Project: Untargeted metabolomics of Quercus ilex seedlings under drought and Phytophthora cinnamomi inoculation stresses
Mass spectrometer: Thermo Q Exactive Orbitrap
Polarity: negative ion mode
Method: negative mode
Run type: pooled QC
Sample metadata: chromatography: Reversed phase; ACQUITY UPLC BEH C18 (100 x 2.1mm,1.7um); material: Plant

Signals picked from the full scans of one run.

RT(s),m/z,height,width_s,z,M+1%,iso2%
31,129.019,1.7e7,2,-,-,-
31,163.061,1.6e7,2,1,8,-
31,71.014,1.3e7,3,-,-,-
31,87.008,1.3e7,2,-,-,-
31,337.094,1.2e7,2,-,-,-
31,182.997,1.2e7,2,-,-,-
31,387.114,1.2e7,2,1,11,-
31,267.072,2.4e8,1,1,9,2
31,179.056,2.3e8,5,-,-,-
31,379.105,1.3e8,1,-,-,-
31,135.030,6.5e7,1,1,4,-
31,161.045,5.4e7,6,1,7,-
31,357.103,4.7e7,1,1,12,-
31,262.056,3.5e7,1,1,10,-
31,378.108,3.5e7,1,-,-,-
31,113.024,3.5e7,5,1,5,-
31,242.051,3.0e7,1,-,-,-
31,365.049,1.6e7,1,-,-,-
31,609.188,1.4e7,1,-,-,-
31,177.040,1.1e7,6,-,-,-
31,131.035,1.1e7,4,-,-,-
31,371.119,2.6e8,2,1,15,3
31,365.089,6.6e7,2,1,14,-
31,533.172,4.2e7,1,1,20,-
31,459.135,4.2e7,1,1,20,-
31,401.129,2.6e7,2,-,-,-
31,221.030,2.3e7,2,1,7,-
31,517.176,2.0e7,1,1,23,-
31,364.093,1.9e7,2,-,-,-
31,439.075,1.8e7,2,-,-,-
31,254.052,1.4e7,2,1,16,-
31,335.079,1.4e7,2,1,12,48
31,365.039,1.3e7,1,-,-,-
31,429.124,1.1e7,1,-,-,-
32,191.056,3.9e9,3,1,8,1
32,383.119,1.8e9,2,1,16,3
32,391.105,5.7e8,2,1,16,3
32,289.033,2.3e8,5,1,8,2
32,390.108,1.5e8,2,-,-,-
32,205.035,6.5e7,2,1,9,2
32,481.062,2.9e7,2,1,27,6
32,275.017,2.1e7,2,1,7,30
32,115.003,1.8e7,1,-,-,-
32,180.059,1.6e7,6,-,-,-
32,82.954,1.2e7,2,-,-,-
33,89.024,3.2e7,4,-,-,-
33,349.094,1.4e7,3,1,14,-
33,332.067,2.6e7,4,-,-,-
33,119.035,1.4e7,2,-,-,-
33,203.020,1.3e7,3,1,8,-
33,325.077,1.3e7,4,1,11,-
33,96.960,1.0e8,2,-,-,-
33,333.063,9.6e7,4,1,14,3
33,317.064,4.8e7,3,1,11,3
33,115.003,4.0e7,6,1,5,-
33,149.045,2.5e7,7,1,6,-
34,133.014,6.5e8,7,1,4,1
34,173.009,1.9e7,4,1,8,-
34,305.049,1.1e7,5,1,20,28
34,96.960,1.1e8,2,-,-,-
34,289.023,6.3e7,5,1,7,5
34,111.009,1.9e7,3,1,6,-
35,191.020,5.0e8,3,1,7,1
35,125.001,2.2e7,3,-,-,-
37,275.022,2.3e7,4,-,-,-
38,134.017,1.9e7,2,-,-,-
40,96.969,5.0e7,5,-,-,-
40,481.062,1.9e7,9,1,21,5
40,112.985,5.5e8,5,1,2,-
41,128.035,3.4e7,3,-,-,-
41,226.978,1.6e7,5,1,5,2
44,96.969,6.1e7,4,-,-,-
44,89.024,1.3e7,6,-,-,-
46,96.969,5.9e7,3,-,-,-
46,128.035,4.0e7,5,-,-,-
48,251.077,1.0e7,6,1,10,-
49,96.969,6.1e7,5,-,-,-
50,128.035,6.6e7,4,1,5,1
51,117.019,5.4e7,4,-,-,-
54,96.970,5.8e7,5,-,-,-
54,532.049,1.3e7,10,2,51,-
56,117.019,5.4e7,4,1,5,1
59,169.014,2.5e7,1,-,-,-
61,96.970,4.9e7,2,-,-,-
62,550.031,1.8e7,5,2,58,-
65,686.065,3.0e7,4,2,67,-
67,169.014,9.9e7,10,1,8,1
67,96.970,5.2e7,4,-,-,-
68,283.007,1.4e7,5,1,10,1
68,116.928,1.0e7,40,-,-,-
69,112.985,3.0e8,11,-,-,-
70,96.970,6.0e7,3,-,-,-
74,96.970,5.8e7,2,1,0,-
76,343.067,2.7e7,6,1,14,3
76,112.985,2.9e8,5,-,-,-
80,466.028,1.9e7,6,2,44,-
81,112.985,2.9e8,1,-,-,-
81,96.969,6.8e7,8,-,-,-
81,116.928,1.2e7,8,-,-,-
87,112.985,3.0e8,6,-,-,-
87,96.969,7.1e7,6,-,-,-
90,96.969,7.2e7,3,-,-,-
92,116.928,1.3e7,10,-,-,-
93,96.969,7.0e7,4,-,-,-
94,112.985,2.9e8,1,-,-,-
97,112.985,3.0e8,4,-,-,-
99,96.970,7.5e7,3,-,-,-
99,116.928,1.4e7,10,-,-,-
100,194.946,1.2e7,93,-,-,-
104,96.969,7.4e7,3,-,-,-
104,116.928,1.4e7,2,-,-,-
107,96.969,7.1e7,3,-,-,-
107,116.928,1.5e7,8,-,-,-
108,112.985,3.0e8,4,-,-,-
111,112.985,2.9e8,2,-,-,-
113,112.985,3.0e8,1,-,-,-
113,96.969,7.1e7,4,-,-,-
115,112.985,2.9e8,4,-,-,-
117,96.969,7.0e7,5,1,0,-
119,96.969,6.6e7,5,-,-,-
124,116.928,1.5e7,15,-,-,-
125,112.985,2.6e8,1,-,-,-
128,112.985,2.7e8,3,-,-,-
131,96.969,6.6e7,5,-,-,-
131,112.985,2.9e8,3,-,-,-
132,112.985,2.9e8,2,-,-,-
133,96.969,6.8e7,3,-,-,-
136,96.969,6.8e7,3,-,-,-
138,96.970,6.1e7,2,-,-,-
140,112.985,3.2e8,4,-,-,-
140,116.928,1.5e7,16,-,-,-
142,112.985,3.1e8,2,-,-,-
144,112.985,2.9e8,2,-,-,-
147,116.928,1.4e7,9,-,-,-
148,112.985,3.1e8,4,-,-,-
148,96.969,6.7e7,6,-,-,-
152,96.970,5.8e7,1,-,-,-
154,112.985,3.3e8,3,1,2,-
154,96.969,6.1e7,4,-,-,-
155,116.928,1.2e7,1,-,-,-
156,112.985,3.3e8,3,-,-,-
156,116.928,1.3e7,2,-,-,-
158,96.969,5.4e7,6,-,-,-
161,305.066,5.6e7,5,1,17,2
161,419.059,1.0e7,6,1,18,3
161,112.985,3.2e8,4,-,-,-
163,112.985,3.2e8,1,-,-,-
164,96.970,5.2e7,7,-,-,-
165,112.985,3.2e8,2,-,-,-
167,112.985,3.0e8,1,-,-,-
167,593.130,2.3e7,6,1,33,8
169,112.985,3.0e8,3,-,-,-
171,536.070,1.2e7,3,2,57,-
171,112.985,3.0e8,3,-,-,-
173,116.928,1.1e7,16,-,-,-
173,325.056,1.8e7,5,1,15,3
175,451.146,1.4e7,3,1,20,4
177,96.970,4.0e7,1,-,-,-
178,112.985,2.8e8,3,-,-,-
178,96.970,3.8e7,2,-,-,-
179,686.065,1.5e7,2,2,64,-
180,301.056,2.0e7,5,1,13,2
180,112.985,2.8e8,2,-,-,-
183,153.056,1.4e7,4,1,9,-
185,96.969,4.3e7,3,-,-,-
187,783.068,1.3e7,3,1,38,10
189,96.969,4.5e7,4,-,-,-
190,112.985,2.9e8,6,-,-,-
190,96.970,4.0e7,2,-,-,-
193,435.093,1.1e7,4,1,22,4
193,112.985,2.8e8,1,-,-,-
195,463.088,1.3e7,3,1,24,4
197,602.063,1.3e8,3,2,63,-
197,651.051,1.1e7,3,2,63,-
197,112.985,2.7e8,3,-,-,-
199,96.969,3.9e7,7,-,-,-
200,112.985,2.7e8,2,-,-,-
205,112.985,2.8e8,11,-,-,-
205,96.969,3.4e7,3,-,-,-
211,96.969,3.0e7,5,-,-,-
212,153.019,1.2e7,4,1,8,-
214,577.135,2.5e8,3,1,32,7
214,675.111,1.6e7,11,1,32,9
216,96.970,2.9e7,4,-,-,-
217,285.062,3.7e7,4,1,13,2
217,447.114,1.1e7,4,1,20,4
217,865.199,2.8e7,3,1,50,17
219,603.070,1.9e7,3,2,56,-
221,112.985,2.6e8,3,-,-,-
221,96.970,3.0e7,2,-,-,-
221,161.082,1.1e7,2,1,8,-
223,96.969,2.7e7,3,-,-,-
225,602.063,4.5e7,2,2,63,-
228,387.049,1.3e8,5,1,16,-
228,289.072,1.5e9,5,1,16,2
228,403.064,8.8e7,4,1,18,3
228,116.928,1.9e7,4,-,-,-
228,336.080,1.6e7,5,-,-,-
228,325.048,8.2e7,4,1,16,30
228,287.056,1.7e7,6,1,18,62
228,137.024,1.7e7,4,1,7,-
228,579.151,4.8e8,4,1,32,7
228,577.135,1.4e7,4,1,32,-
229,335.077,8.8e7,5,-,-,-
230,357.059,1.9e7,6,1,17,2
230,627.171,1.5e7,3,1,36,8
230,337.093,7.4e7,3,1,17,2
230,96.969,2.4e7,6,-,-,-
231,112.985,2.6e8,9,-,-,-
234,96.969,3.1e7,1,-,-,-
235,405.049,1.2e7,4,1,16,4
237,96.970,3.2e7,4,-,-,-
240,112.985,2.8e8,6,1,2,-
242,401.109,2.2e7,3,1,20,3
242,577.135,2.9e7,4,1,31,7
242,323.134,1.5e7,3,1,15,3
243,96.970,3.1e7,4,-,-,-
243,483.114,1.3e7,3,1,24,4
244,96.970,2.8e7,2,-,-,-
245,188.035,1.4e7,3,1,10,-
247,865.198,1.2e7,6,1,49,15
248,417.104,1.9e7,3,1,18,4
250,96.970,2.9e7,7,-,-,-
250,112.985,2.7e8,1,-,-,-
250,395.192,1.2e7,3,1,19,3
251,453.104,1.8e7,4,1,23,4
251,729.146,2.0e7,3,1,40,12
252,443.192,2.1e7,3,1,23,4
255,112.985,2.7e8,4,-,-,-
255,437.109,2.7e7,3,1,22,4
257,112.985,2.8e8,2,-,-,-
257,96.969,3.0e7,2,-,-,-
257,96.970,2.7e7,1,-,-,-
259,112.985,2.7e8,2,-,-,-
259,527.064,1.4e7,3,2,57,-
259,291.015,3.3e7,5,1,14,2
260,96.969,3.1e7,4,-,-,-
263,112.985,2.8e8,1,-,-,-
263,425.167,2.8e7,2,1,19,4
263,346.114,1.4e7,3,1,14,2
264,577.135,9.7e7,3,1,32,7
265,305.070,4.2e7,3,1,13,4
265,161.082,3.4e7,3,1,8,1
265,96.969,2.9e7,2,-,-,-
265,401.087,1.2e7,3,1,24,4
266,371.135,3.8e7,2,1,18,3
266,293.124,4.3e7,3,1,13,2
266,112.985,2.9e8,4,-,-,-
268,112.985,3.1e8,2,-,-,-
268,96.970,3.3e7,4,-,-,-
269,385.114,1.5e7,3,1,19,3
270,289.072,3.4e7,3,1,15,2
271,96.970,2.8e7,2,-,-,-
271,437.109,1.8e7,3,1,23,4
272,96.970,3.1e7,3,-,-,-
273,293.124,1.9e7,3,1,13,2
273,469.005,1.5e7,3,1,22,5
273,449.109,1.8e7,3,1,22,4
274,96.970,2.8e7,2,-,-,-
274,501.182,1.4e7,3,1,21,-
275,425.166,2.1e7,3,1,19,4
276,451.219,3.7e7,3,1,21,4
277,112.985,3.1e8,9,1,2,-
277,323.135,2.5e7,3,1,14,2
278,179.071,2.5e7,3,1,10,-
279,96.969,3.1e7,5,-,-,-
279,785.084,1.6e7,3,2,77,-
281,96.969,2.8e7,1,-,-,-
281,112.985,3.0e8,2,-,-,-
281,96.969,3.1e7,4,-,-,-
281,513.172,1.0e7,3,1,25,5
282,112.985,3.0e8,4,-,-,-
284,327.108,4.9e7,3,1,16,2
285,96.969,3.1e7,6,-,-,-
286,937.095,3.6e7,3,2,88,-
287,112.985,2.7e8,2,-,-,-
289,112.985,2.8e8,2,-,-,-
289,131.071,9.9e7,3,1,7,1
292,181.087,2.3e7,3,1,11,1
293,96.969,3.0e7,2,-,-,-
293,131.071,5.1e7,2,-,-,-
293,499.180,3.1e7,5,1,22,4
294,96.969,3.0e7,3,-,-,-
295,463.052,4.2e7,3,1,23,5
295,201.113,2.2e7,3,1,11,-
296,431.192,2.3e8,5,1,22,4
296,483.163,1.8e7,5,1,21,5
296,421.163,1.5e7,5,1,20,28
297,163.040,4.2e7,3,1,10,1
298,112.985,3.4e8,10,-,-,-
298,96.969,3.3e7,3,-,-,-
299,515.197,2.1e7,3,1,23,5
300,441.082,1.9e7,3,1,24,5
300,371.098,5.5e7,3,1,18,3
300,439.182,3.7e7,3,1,20,4
301,463.051,1.0e7,3,1,24,6
302,443.156,1.1e7,3,1,22,3
303,112.985,3.4e8,2,-,-,-
303,431.192,9.3e7,3,1,22,2
303,499.180,2.0e7,3,1,22,-
304,96.969,2.7e7,1,-,-,-
304,225.113,1.0e7,3,1,13,-
304,112.985,3.4e8,3,-,-,-
305,461.166,3.1e7,3,1,23,4
305,385.114,1.8e7,3,1,18,3
306,435.130,3.5e7,3,1,23,4
307,112.985,3.2e8,1,-,-,-
307,435.223,1.2e7,3,1,23,4
308,199.097,1.5e7,3,1,12,-
309,112.985,3.4e8,3,-,-,-
309,96.969,3.2e7,8,-,-,-
309,165.055,1.1e7,3,1,9,-
311,513.172,1.1e7,3,1,24,6
311,163.040,1.0e7,3,1,9,-
312,203.129,1.6e7,3,1,11,-
312,96.969,3.1e7,3,-,-,-
312,116.928,1.0e7,9,-,-,-
314,245.093,1.3e7,3,1,13,-
315,479.083,2.4e7,3,1,25,5
316,501.195,1.1e7,2,1,24,4
316,433.208,4.1e7,3,1,21,4
316,537.197,1.5e7,3,1,30,6
316,477.140,1.5e7,3,1,25,4
318,96.969,3.4e7,2,-,-,-
318,112.985,4.0e8,6,1,2,-
318,269.139,2.0e8,3,1,15,1
318,431.192,1.9e7,3,1,23,-
318,116.928,1.8e7,7,-,-,-
318,96.969,3.1e7,2,-,-,-
318,485.187,1.8e7,3,1,22,4
319,167.035,7.9e7,3,1,8,1
319,281.027,1.2e7,3,1,12,2
320,189.077,2.0e7,3,1,10,1
320,85.066,1.0e7,3,1,5,-
321,385.114,2.5e7,3,1,19,3
321,375.166,1.1e7,3,1,20,2
322,507.150,1.3e7,3,1,27,5
322,116.928,1.0e7,2,-,-,-
324,597.218,2.3e7,3,1,34,7
324,433.208,1.8e7,3,1,23,3
324,439.182,1.1e7,3,1,19,4
325,96.969,2.5e7,2,-,-,-
325,615.099,9.6e7,3,1,31,8
326,565.228,3.5e7,3,1,30,7
326,611.234,1.3e7,3,1,31,8
326,112.985,3.2e8,2,-,-,-
326,375.166,1.1e7,3,1,18,2
327,112.985,3.4e8,1,-,-,-
329,248.960,1.7e7,8,-,-,-
329,116.928,1.2e7,7,-,-,-
329,96.969,2.9e7,8,-,-,-
331,433.041,8.8e7,3,1,21,4
332,391.161,7.3e7,3,1,18,3
332,116.928,1.2e7,5,-,-,-
332,503.140,1.2e7,3,1,24,6
333,459.148,1.7e7,3,1,21,3
333,525.218,2.9e7,3,1,24,6
333,377.181,2.2e7,3,1,18,3
335,96.969,2.7e7,1,-,-,-
336,116.928,1.5e7,2,-,-,-
336,112.985,3.6e8,3,-,-,-
336,439.182,1.4e7,3,1,20,-
336,269.139,3.0e7,3,1,15,1
337,112.985,3.8e8,2,-,-,-
339,112.985,3.4e8,3,-,-,-
339,248.960,2.2e7,10,1,5,1
341,463.088,3.2e7,3,-,-,-
341,441.176,1.0e7,3,1,23,4
341,551.213,1.7e7,3,1,33,8
343,112.985,3.3e8,3,-,-,-
343,447.057,3.2e7,3,1,21,5
343,96.969,2.7e7,5,-,-,-
343,287.056,1.4e7,3,1,17,2
343,116.928,1.3e7,4,-,-,-
344,112.985,3.4e8,2,-,-,-
345,463.088,8.6e7,3,1,23,5
345,583.260,1.5e7,3,1,29,7
345,271.155,1.4e7,3,1,15,1
346,112.985,3.7e8,1,-,-,-
346,96.969,2.9e7,3,-,-,-
346,300.999,6.4e7,3,1,15,2
346,116.928,1.3e7,3,-,-,-
348,112.985,3.6e8,4,-,-,-
348,96.969,2.8e7,3,-,-,-
349,435.129,1.8e7,3,1,23,4
349,116.928,1.3e7,1,-,-,-
349,553.250,2.0e7,3,1,25,6
350,116.928,1.3e7,3,-,-,-
351,579.208,1.7e7,2,1,32,8
352,405.176,1.0e7,3,1,21,3
352,345.155,4.7e7,3,1,18,3
353,96.969,2.4e7,3,-,-,-
353,509.223,2.3e7,3,1,24,3
353,571.218,1.2e7,3,1,34,7
353,137.024,1.2e7,3,1,8,-
354,509.202,6.4e7,3,1,27,5
354,623.195,1.9e7,3,1,32,6
354,393.176,1.0e7,3,1,19,3
354,116.928,1.1e7,2,-,-,-
355,599.104,3.7e7,3,1,30,8
